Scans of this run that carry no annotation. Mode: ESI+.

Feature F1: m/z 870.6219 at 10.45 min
++++ (above 50% of base peak) at m/z 87.047; 115.080; 117.094; 148.984; 200.128; 203.134; 287.194; 591.376.
+++ (15-50%) at m/z 100.087; 175.138; 187.132; 197.127; 209.142; 226.958; 233.180; 261.176; 284.707; 301.190; 359.215; 363.928; 399.244; 428.970; 475.295; 601.562; 641.968; 647.417; 791.566; 850.090.

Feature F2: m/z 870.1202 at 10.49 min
++++ (above 50% of base peak) at m/z 87.047; 97.074; 117.094; 157.126; 175.146; 200.130; 203.132; 226.960; 233.185; 261.174; 319.226; 362.935; 365.118; 417.261; 475.293; 591.391; 649.418.
+++ (15-50%) at m/z 98.993; 158.972; 171.109; 185.117; 229.150; 247.210; 262.179; 287.202; 297.987; 343.764; 512.997.

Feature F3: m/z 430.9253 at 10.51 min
++++ (above 50% of base peak) at m/z 365.114.
+++ (15-50%) at m/z 158.968; 226.957; 429.322.
++ (4-15%) at m/z 61.070; 70.059; 90.983; 96.925; 105.072; 107.091; 133.001; 135.007; 161.026; 172.098; 200.873; 200.983; 236.269; 238.840; 267.059; 307.065; 317.112; 321.203; 321.285; 365.172; 365.206; 371.172; 428.313; 429.403.

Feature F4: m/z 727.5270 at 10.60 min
++++ (above 50% of base peak) at m/z 727.526.
++ (4-15%) at m/z 90.979; 101.100; 107.969; 115.085; 115.115; 117.093; 132.993; 157.127; 158.968; 158.998; 166.995; 173.160; 174.160; 185.141; 186.124; 197.116; 213.015; 218.924; 226.954; 231.204; 284.959; 418.731; 453.004; 507.421; 659.483; 685.458; 700.034.

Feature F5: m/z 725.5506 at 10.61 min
++++ (above 50% of base peak) at m/z 115.116; 173.157; 218.926; 226.963; 231.199; 369.267; 371.243; 427.307.
+++ (15-50%) at m/z 99.084; 107.967; 117.099; 148.987; 158.974; 163.008; 174.164; 229.072; 234.181; 252.911; 255.070; 289.248; 311.222; 349.025; 394.925; 427.337; 660.673; 685.442; 707.484; 722.345.

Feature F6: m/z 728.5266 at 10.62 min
++++ (above 50% of base peak) at m/z 728.521.
+++ (15-50%) at m/z 59.052; 109.108; 115.116; 118.103; 158.972; 159.857; 163.004; 173.153; 204.144; 216.933; 221.044; 229.062; 345.221; 352.905; 388.959; 391.291; 531.316; 559.417; 686.457; 726.309.
++ (4-15%) at m/z 214.162; 303.018; 367.124; 369.268; 372.244; 407.314; 645.014.

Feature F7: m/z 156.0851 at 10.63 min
++++ (above 50% of base peak) at m/z 156.086.
+++ (15-50%) at m/z 128.066; 154.071.
++ (4-15%) at m/z 78.040; 80.049; 103.056; 104.054; 112.083; 121.092; 129.074; 130.067; 130.090; 138.016; 142.062; 142.078; 143.082; 154.141.

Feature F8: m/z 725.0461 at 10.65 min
++++ (above 50% of base peak) at m/z 173.159; 216.933; 485.356.
+++ (15-50%) at m/z 87.052; 101.100; 117.096; 158.973; 163.004; 174.162; 177.018; 185.125; 185.144; 200.130; 208.903; 226.956; 253.149; 256.023; 257.265; 320.881; 329.237; 335.047; 361.010; 365.113; 371.249; 384.194; 503.362; 685.459; 721.526.

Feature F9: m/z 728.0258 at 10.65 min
++++ (above 50% of base peak) at m/z 728.032.
+++ (15-50%) at m/z 107.973; 158.970; 173.159; 226.957; 231.206.
++ (4-15%) at m/z 80.950; 115.076; 130.088; 133.989; 134.093; 163.000; 186.130; 197.119; 216.930; 228.963; 289.000; 302.803; 311.155; 327.217; 352.900; 353.955; 387.146; 394.143; 426.142; 603.412; 678.573; 704.985.

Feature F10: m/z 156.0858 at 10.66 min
++++ (above 50% of base peak) at m/z 156.086.
+++ (15-50%) at m/z 128.064.
++ (4-15%) at m/z 53.892; 75.047; 80.049; 80.062; 106.058; 115.059; 127.061; 129.073; 141.040; 151.876; 154.071.

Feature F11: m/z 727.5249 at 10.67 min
++++ (above 50% of base peak) at m/z 727.523.
+++ (15-50%) at m/z 216.928.
++ (4-15%) at m/z 63.990; 87.048; 115.123; 117.094; 165.066; 175.168; 216.966; 219.103; 226.956; 254.105; 261.185; 267.029; 284.957; 287.056; 288.949; 313.034; 356.135; 369.267; 403.029; 500.681; 515.005; 601.420; 603.425; 627.081; 685.445; 705.481.

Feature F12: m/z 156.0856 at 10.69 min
++++ (above 50% of base peak) at m/z 156.087.
++ (4-15%) at m/z 54.896; 98.991; 102.064; 103.056; 104.054; 115.055; 116.061; 126.039; 128.073; 129.070; 130.092; 141.057; 145.068.

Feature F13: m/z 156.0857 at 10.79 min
++++ (above 50% of base peak) at m/z 156.086.
++ (4-15%) at m/z 78.034; 80.060; 84.969; 98.997; 104.055; 128.063; 129.065; 130.065; 130.097; 144.081; 154.078.

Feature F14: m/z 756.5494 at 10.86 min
++++ (above 50% of base peak) at m/z 756.544.
+++ (15-50%) at m/z 185.137; 226.960.
++ (4-15%) at m/z 87.045; 115.076; 115.115; 117.094; 158.969; 173.157; 179.029; 186.135; 220.132; 231.205; 233.181; 262.189; 272.705; 274.204; 289.242; 298.080; 315.201; 355.042; 355.075; 409.851; 445.337; 521.402; 565.018; 737.515; 754.649.

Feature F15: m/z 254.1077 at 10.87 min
++++ (above 50% of base peak) at m/z 87.047; 172.102.
+++ (15-50%) at m/z 88.047; 101.064; 112.080; 186.120; 212.245.
++ (4-15%) at m/z 56.994; 65.099; 86.002; 102.064; 105.037; 114.082; 126.097; 149.048; 150.125; 169.103; 170.097; 170.829; 173.106; 184.079; 184.898; 198.991; 210.077; 210.135; 213.252; 214.046; 252.157.

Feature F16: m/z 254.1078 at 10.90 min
++++ (above 50% of base peak) at m/z 172.104.
+++ (15-50%) at m/z 87.047; 101.064; 186.113; 212.241.
++ (4-15%) at m/z 55.010; 58.925; 109.104; 112.077; 113.080; 132.091; 137.132; 142.124; 146.066; 148.943; 158.091; 168.122; 170.066; 173.109; 184.091; 184.895; 185.088; 193.198; 194.078; 197.114; 211.144; 213.244; 236.111.

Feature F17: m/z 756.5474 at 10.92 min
++++ (above 50% of base peak) at m/z 756.543.
+++ (15-50%) at m/z 173.160; 177.017.
++ (4-15%) at m/z 84.894; 87.049; 107.971; 115.115; 116.115; 117.095; 145.094; 185.142; 218.937; 224.170; 286.051; 330.241; 348.999; 370.384; 430.299; 438.213; 452.970; 460.306; 485.160; 507.036; 510.295; 623.503; 626.231; 685.296; 742.910.

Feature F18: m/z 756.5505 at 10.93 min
++++ (above 50% of base peak) at m/z 173.159; 756.546.
+++ (15-50%) at m/z 216.930; 401.276.
++ (4-15%) at m/z 51.964; 90.982; 115.079; 115.118; 117.092; 120.994; 174.194; 186.130; 198.986; 216.976; 217.090; 230.993; 243.950; 287.988; 357.240; 370.278; 370.974; 423.304; 499.234; 503.367; 525.446; 546.392; 551.044; 603.417.

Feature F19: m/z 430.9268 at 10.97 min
++++ (above 50% of base peak) at m/z 365.115.
+++ (15-50%) at m/z 90.980; 158.971; 226.960; 366.116; 428.322.
++ (4-15%) at m/z 64.966; 87.979; 91.001; 151.081; 158.093; 161.031; 172.099; 176.981; 177.018; 186.119; 191.033; 202.970; 211.154; 215.036; 228.968; 258.070; 287.108; 296.302; 365.216; 370.359; 384.266; 429.256.

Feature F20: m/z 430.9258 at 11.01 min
++++ (above 50% of base peak) at m/z 158.970; 365.115.
+++ (15-50%) at m/z 90.980; 163.001; 177.020; 226.958; 366.116; 429.294; 429.327.
++ (4-15%) at m/z 129.165; 149.075; 172.105; 180.017; 184.899; 187.919; 191.126; 193.014; 207.069; 209.029; 216.926; 223.106; 245.084; 295.119; 295.191; 327.240; 364.157; 364.278; 384.204.

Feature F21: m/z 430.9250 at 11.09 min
++++ (above 50% of base peak) at m/z 158.970; 365.117.
+++ (15-50%) at m/z 226.957; 366.116; 429.299.
++ (4-15%) at m/z 89.011; 90.978; 92.891; 147.009; 175.048; 177.019; 184.979; 185.055; 197.027; 217.088; 261.112; 292.046; 295.071; 318.971; 320.990; 329.082; 342.288; 343.219; 364.163; 385.287; 393.300; 428.345; 429.327.

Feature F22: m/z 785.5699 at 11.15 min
++++ (above 50% of base peak) at m/z 785.573.
+++ (15-50%) at m/z 63.048; 135.113; 173.160; 185.140; 226.959.
++ (4-15%) at m/z 115.117; 148.989; 158.972; 174.166; 187.032; 191.078; 231.220; 255.166; 276.095; 284.974; 313.085; 369.262; 392.124; 434.238; 459.090; 488.334; 503.370; 621.424; 662.492; 705.460; 733.511; 782.793.

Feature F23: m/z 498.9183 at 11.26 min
++++ (above 50% of base peak) at m/z 365.118.
+++ (15-50%) at m/z 80.952; 87.050; 90.980; 158.970; 161.029; 171.982; 172.106; 177.043; 226.958; 314.180; 327.240; 457.305; 497.341.
++ (4-15%) at m/z 107.104; 132.987; 149.102; 198.037; 208.115; 213.056; 217.161; 237.118; 297.015; 318.153; 366.108; 451.172; 453.344; 455.333.

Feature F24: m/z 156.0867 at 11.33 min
++++ (above 50% of base peak) at m/z 156.086.
++ (4-15%) at m/z 77.044; 80.053; 104.054; 112.077; 112.094; 115.055; 117.066; 126.057; 128.063; 128.083; 129.072; 130.066; 135.981; 145.071; 154.070; 154.097.

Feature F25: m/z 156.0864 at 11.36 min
++++ (above 50% of base peak) at m/z 156.086.
++ (4-15%) at m/z 60.977; 78.035; 79.044; 80.051; 88.085; 104.055; 112.083; 115.060; 128.074; 129.073; 130.073; 134.967; 145.069; 154.069.

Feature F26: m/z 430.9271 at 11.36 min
++++ (above 50% of base peak) at m/z 158.971; 365.116.
+++ (15-50%) at m/z 90.979; 135.008; 148.988; 226.958; 366.121; 373.245; 429.295.
++ (4-15%) at m/z 87.049; 107.974; 156.155; 160.104; 162.092; 177.025; 182.974; 184.899; 184.988; 188.108; 241.046; 289.127; 291.175; 297.121; 347.098; 374.233; 383.288; 429.335; 429.380.

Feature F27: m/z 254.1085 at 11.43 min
++++ (above 50% of base peak) at m/z 87.047; 172.102.
+++ (15-50%) at m/z 101.063; 212.247.
++ (4-15%) at m/z 62.048; 86.061; 88.053; 100.078; 102.068; 109.104; 113.079; 126.091; 129.072; 136.842; 142.088; 152.168; 158.089; 173.109; 184.102; 184.985; 187.116; 194.081; 195.107; 210.098; 211.220; 213.244; 239.130; 252.120.

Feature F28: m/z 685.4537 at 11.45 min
++++ (above 50% of base peak) at m/z 685.456.
+ (below 4%) at m/z 107.969; 118.101; 155.115; 158.968; 207.106; 215.083; 216.929; 216.969; 225.118; 226.959; 243.945; 259.121; 279.178; 284.970; 324.989; 326.370; 329.170; 332.935; 355.158; 371.265; 428.189; 544.544; 604.179; 609.412; 666.040; 670.614; 683.472.

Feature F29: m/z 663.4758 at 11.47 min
++++ (above 50% of base peak) at m/z 495.279; 551.343.
+++ (15-50%) at m/z 90.979; 158.972; 226.961; 383.146; 439.221; 452.326; 496.286; 497.284; 552.347; 607.404; 608.409; 663.473; 663.480.
++ (4-15%) at m/z 87.047; 129.998; 186.130; 238.120; 407.128; 417.253; 433.190; 452.824; 495.336; 552.090; 588.892; 626.422; 661.492.

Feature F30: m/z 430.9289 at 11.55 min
++++ (above 50% of base peak) at m/z 365.118.
+++ (15-50%) at m/z 158.969; 226.959; 429.299; 429.328.
++ (4-15%) at m/z 90.979; 104.955; 151.082; 157.090; 161.023; 163.007; 170.970; 172.113; 177.021; 196.134; 206.990; 219.111; 225.937; 227.035; 229.091; 230.103; 296.972; 297.115; 302.193; 311.311; 329.207; 366.117; 428.191.

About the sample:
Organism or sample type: Homo sapiens
Mass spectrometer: maXis
Material: breast milk
Method: RPLC positive mode, maXis impact HD
Data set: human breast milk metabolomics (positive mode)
